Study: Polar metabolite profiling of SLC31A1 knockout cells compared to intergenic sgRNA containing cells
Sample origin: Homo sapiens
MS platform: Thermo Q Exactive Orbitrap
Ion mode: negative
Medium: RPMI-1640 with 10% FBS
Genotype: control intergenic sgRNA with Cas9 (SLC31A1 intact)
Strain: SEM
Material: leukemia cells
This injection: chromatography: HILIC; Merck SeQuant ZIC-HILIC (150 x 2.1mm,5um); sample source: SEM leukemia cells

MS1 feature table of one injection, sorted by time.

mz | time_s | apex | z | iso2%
105.015 | 683 | 2.4e5 | - | -
439.053 | 683 | 1.9e5 | - | -
387.057 | 683 | 1.8e5 | - | -
325.020 | 683 | 1.8e5 | - | -
247.046 | 684 | 2.1e6 | 1 | -
262.057 | 684 | 1.9e6 | - | -
221.030 | 684 | 1.7e6 | - | -
132.030 | 684 | 1.2e6 | - | -
395.028 | 684 | 6.0e5 | - | -
134.989 | 684 | 5.4e5 | - | -
332.062 | 684 | 5.4e5 | - | -
218.031 | 684 | 3.4e5 | - | -
269.030 | 684 | 2.2e5 | - | -
256.046 | 684 | 2.1e5 | - | -
422.795 | 684 | 1.9e5 | - | -
602.987 | 684 | 1.8e5 | - | -
482.046 | 684 | 1.8e5 | - | -
118.999 | 685 | 1.3e6 | - | -
242.031 | 685 | 9.0e5 | - | -
270.025 | 685 | 7.6e5 | - | -
483.043 | 685 | 7.0e5 | - | -
257.030 | 685 | 4.2e5 | - | -
277.020 | 685 | 4.1e5 | - | -
551.068 | 685 | 3.5e5 | - | -
255.014 | 685 | 2.7e5 | - | -
203.067 | 685 | 2.6e5 | - | -
137.024 | 685 | 2.4e5 | - | -
171.139 | 685 | 2.3e5 | - | -
361.059 | 685 | 2.3e5 | - | -
219.015 | 685 | 2.2e5 | - | -
381.068 | 685 | 2.1e5 | - | -
349.041 | 685 | 2.0e5 | - | -
267.014 | 685 | 1.9e5 | - | -
198.041 | 685 | 1.8e5 | - | -
435.077 | 685 | 1.8e5 | - | -
303.083 | 686 | 8.8e5 | - | -
423.077 | 686 | 8.2e5 | 1 | -
285.073 | 686 | 5.2e5 | - | -
136.994 | 686 | 4.4e5 | - | -
557.081 | 686 | 3.8e5 | - | -
305.051 | 687 | 2.1e6 | - | -
267.036 | 687 | 1.5e6 | 1 | -
363.057 | 687 | 1.5e6 | 1 | -
432.092 | 687 | 3.0e5 | - | -
184.986 | 687 | 2.1e5 | - | -
153.992 | 687 | 2.0e5 | - | -
231.051 | 687 | 1.8e5 | - | -
465.033 | 689 | 1.2e6 | 1 | -
329.052 | 689 | 8.4e5 | - | -
125.024 | 689 | 5.1e5 | - | -
197.977 | 689 | 4.6e5 | - | -
177.040 | 689 | 3.9e5 | - | -
159.030 | 689 | 3.0e5 | - | -
464.036 | 689 | 2.9e5 | - | -
120.002 | 690 | 1.1e6 | - | -
299.041 | 690 | 4.7e5 | - | -
351.057 | 690 | 3.2e5 | - | -
241.012 | 690 | 2.7e5 | - | -
198.004 | 690 | 2.4e5 | - | -
366.068 | 691 | 5.1e5 | - | -
465.069 | 691 | 3.0e5 | - | -
153.991 | 691 | 2.5e5 | - | -
421.042 | 691 | 2.3e5 | - | -
417.068 | 691 | 2.2e5 | - | -
190.036 | 691 | 1.7e5 | - | -
304.996 | 692 | 1.4e6 | 1 | -
303.999 | 692 | 4.3e5 | - | -
118.963 | 692 | 3.8e5 | - | -
101.004 | 692 | 3.8e5 | - | -
385.099 | 692 | 2.7e5 | - | -
368.977 | 693 | 2.3e6 | - | -
261.948 | 693 | 9.9e5 | - | -
446.954 | 693 | 9.1e5 | 1 | -
377.017 | 693 | 3.4e5 | - | -
360.057 | 693 | 2.5e5 | - | -
258.025 | 693 | 2.1e5 | - | -
319.012 | 693 | 1.8e5 | - | -
118.993 | 694 | 1.3e6 | - | -
119.002 | 694 | 1.1e6 | - | -
206.031 | 694 | 7.5e5 | - | -
219.032 | 694 | 6.2e5 | - | -
118.993 | 694 | 6.0e5 | - | -
333.026 | 694 | 2.8e5 | - | -
264.025 | 694 | 2.6e5 | - | -
558.989 | 694 | 2.1e5 | - | -
116.035 | 694 | 1.7e5 | - | -
158.014 | 696 | 5.9e5 | - | -
119.004 | 696 | 4.8e5 | - | -
239.004 | 696 | 4.0e5 | - | -
140.981 | 696 | 2.8e5 | - | -
100.008 | 696 | 2.4e5 | - | -
744.087 | 696 | 1.9e5 | - | -
159.011 | 697 | 2.0e6 | - | -
350.966 | 697 | 1.5e6 | 1 | -
236.971 | 697 | 7.5e5 | - | -
314.948 | 697 | 6.6e5 | - | -
144.995 | 697 | 6.6e5 | - | -
470.972 | 697 | 6.0e5 | 1 | -
281.960 | 697 | 3.0e5 | - | -
74.001 | 697 | 2.9e5 | - | -
369.980 | 697 | 2.9e5 | - | -
218.960 | 697 | 2.7e5 | - | -
371.539 | 697 | 2.4e5 | - | -
260.986 | 697 | 2.3e5 | - | -
339.057 | 697 | 2.2e5 | - | -
262.950 | 698 | 1.8e6 | - | -
101.005 | 698 | 9.8e5 | - | -
134.975 | 698 | 6.1e5 | - | -
202.004 | 698 | 5.4e5 | - | -
382.956 | 698 | 4.3e5 | - | -
252.947 | 698 | 3.9e5 | - | -
76.012 | 698 | 3.0e5 | - | -
404.938 | 698 | 2.7e5 | - | -
174.970 | 698 | 2.2e5 | - | -
391.032 | 698 | 2.1e5 | - | -
135.073 | 698 | 2.1e5 | - | -
277.001 | 699 | 1.2e6 | 1 | -
290.020 | 699 | 1.1e6 | 1 | 46
262.025 | 699 | 7.8e5 | 1 | -
270.958 | 699 | 7.2e5 | - | -
436.915 | 699 | 3.6e5 | - | -
276.004 | 699 | 3.0e5 | - | -
247.026 | 700 | 2.1e5 | - | -
335.073 | 701 | 4.8e5 | - | -
116.983 | 701 | 4.8e5 | - | -
293.032 | 701 | 2.7e5 | - | -
188.020 | 701 | 1.7e5 | - | -
291.053 | 702 | 3.6e5 | - | -
306.047 | 702 | 2.7e5 | - | -
144.030 | 702 | 1.8e5 | - | -
201.004 | 704 | 1.2e6 | - | -
300.036 | 704 | 6.8e5 | - | -
197.978 | 704 | 5.1e5 | - | -
197.995 | 704 | 4.6e5 | - | -
135.026 | 704 | 4.5e5 | - | -
148.994 | 705 | 2.6e5 | - | -
153.990 | 705 | 2.4e5 | - | -
306.940 | 705 | 1.8e5 | - | -
343.031 | 706 | 6.2e5 | - | -
365.017 | 706 | 5.6e5 | - | -
265.056 | 706 | 2.9e5 | - | -
292.067 | 706 | 2.9e5 | - | -
228.051 | 706 | 2.4e5 | - | -
370.993 | 706 | 1.8e5 | - | -
336.026 | 707 | 1.4e6 | - | -
345.047 | 707 | 1.0e6 | 1 | -
87.009 | 707 | 8.4e5 | - | -
245.030 | 707 | 8.1e5 | - | -
212.020 | 707 | 4.3e5 | - | -
252.999 | 707 | 4.0e5 | - | -
348.057 | 707 | 3.4e5 | - | -
390.982 | 707 | 2.7e5 | - | -
448.969 | 707 | 2.4e5 | - | -
304.067 | 707 | 1.9e5 | - | -
424.041 | 708 | 2.1e6 | - | -
395.027 | 708 | 1.7e6 | 1 | -
267.036 | 708 | 1.0e6 | - | -
380.052 | 708 | 4.6e5 | - | -
312.008 | 708 | 4.5e5 | - | -
394.031 | 708 | 4.4e5 | - | -
290.051 | 708 | 3.2e5 | - | -
439.034 | 708 | 2.9e5 | - | -
485.059 | 708 | 2.7e5 | - | -
261.966 | 708 | 2.2e5 | - | -
495.043 | 708 | 2.1e5 | - | -
481.064 | 708 | 1.9e5 | - | -
189.004 | 708 | 1.8e5 | - | -
261.061 | 708 | 1.8e5 | - | -
367.051 | 708 | 1.8e5 | - | -
426.057 | 709 | 2.2e6 | - | -
313.004 | 709 | 1.9e6 | - | -
381.048 | 709 | 1.7e6 | 1 | -
87.009 | 709 | 1.1e6 | - | -
396.047 | 709 | 7.8e5 | - | -
251.041 | 709 | 7.4e5 | - | -
367.033 | 709 | 6.8e5 | - | -
336.057 | 709 | 5.9e5 | - | -
353.053 | 709 | 3.7e5 | - | -
497.059 | 709 | 3.6e5 | - | -
272.041 | 709 | 3.5e5 | - | -
364.052 | 709 | 3.5e5 | - | -
278.052 | 709 | 3.3e5 | - | -
282.993 | 709 | 3.2e5 | - | -
417.052 | 709 | 3.1e5 | - | -
140.983 | 709 | 2.9e5 | - | -
352.982 | 709 | 2.6e5 | - | -
366.036 | 709 | 1.9e5 | - | -
89.991 | 711 | 2.3e6 | - | -
397.043 | 711 | 1.8e6 | 1 | -
100.988 | 711 | 1.5e6 | - | -
443.013 | 711 | 7.6e5 | 1 | -
250.950 | 711 | 7.5e5 | - | -
441.050 | 711 | 6.9e5 | - | -
338.966 | 711 | 5.9e5 | - | -
276.072 | 711 | 5.7e5 | - | -
440.998 | 711 | 3.7e5 | - | -
134.047 | 711 | 3.6e5 | - | -
168.981 | 711 | 2.1e5 | - | -
477.069 | 711 | 2.0e5 | - | -
212.953 | 711 | 1.8e5 | - | -
